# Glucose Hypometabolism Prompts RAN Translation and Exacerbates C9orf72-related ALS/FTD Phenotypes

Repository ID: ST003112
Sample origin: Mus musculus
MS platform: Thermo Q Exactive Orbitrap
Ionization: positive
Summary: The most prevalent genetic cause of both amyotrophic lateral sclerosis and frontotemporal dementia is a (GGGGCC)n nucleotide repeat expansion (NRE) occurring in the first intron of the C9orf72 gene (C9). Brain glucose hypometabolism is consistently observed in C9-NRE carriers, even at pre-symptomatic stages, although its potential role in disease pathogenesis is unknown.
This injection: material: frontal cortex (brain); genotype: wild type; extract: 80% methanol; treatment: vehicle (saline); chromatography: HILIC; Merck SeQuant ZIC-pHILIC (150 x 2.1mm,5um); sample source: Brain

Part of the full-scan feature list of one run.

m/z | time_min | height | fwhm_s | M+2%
332.154 | 11.51 | 6.3e4 | 12 | -
147.112 | 11.51 | 5.2e4 | 18 | -
269.105 | 11.51 | 4.8e4 | 22 | -
184.089 | 11.51 | 3.7e4 | 19 | -
233.076 | 11.53 | 3.3e5 | 10 | -
198.096 | 11.53 | 1.3e5 | 12 | -
247.139 | 11.53 | 9.9e4 | 12 | -
262.091 | 11.53 | 9.5e4 | 21 | -
99.055 | 11.53 | 8.0e4 | 377 | -
213.093 | 11.53 | 7.5e4 | 37 | -
212.086 | 11.53 | 7.5e4 | 24 | -
579.070 | 11.53 | 6.3e4 | 5 | -
113.107 | 11.53 | 5.6e4 | 16 | -
271.031 | 11.53 | 5.5e4 | 5 | -
442.183 | 11.53 | 4.0e4 | 6 | -
94.065 | 11.53 | 3.0e4 | 23 | -
280.101 | 11.55 | 4.1e5 | 37 | -
219.097 | 11.55 | 3.4e5 | 11 | -
249.107 | 11.55 | 1.6e5 | 11 | -
289.078 | 11.55 | 1.3e5 | 10 | -
323.108 | 11.55 | 1.2e5 | 8 | -
163.053 | 11.55 | 1.1e5 | 64 | -
127.086 | 11.55 | 6.7e4 | 378 | -
215.093 | 11.55 | 6.5e4 | 20 | -
100.112 | 11.55 | 6.2e4 | 369 | -
149.080 | 11.55 | 5.6e4 | 41 | -
120.080 | 11.55 | 5.4e4 | 89 | -
94.052 | 11.55 | 5.0e4 | 7 | -
212.148 | 11.55 | 4.4e4 | 25 | -
257.088 | 11.55 | 3.4e4 | 6 | -
557.088 | 11.57 | 1.8e5 | 8 | -
698.106 | 11.57 | 9.2e4 | 6 | -
131.081 | 11.57 | 9.1e4 | 367 | -
274.091 | 11.57 | 7.0e4 | 11 | -
258.144 | 11.57 | 6.8e4 | 8 | -
126.066 | 11.57 | 5.5e4 | 372 | -
145.985 | 11.57 | 4.4e4 | 17 | -
259.112 | 11.57 | 4.0e4 | 29 | -
205.034 | 11.59 | 3.1e5 | 24 | -
377.176 | 11.59 | 1.5e5 | 10 | -
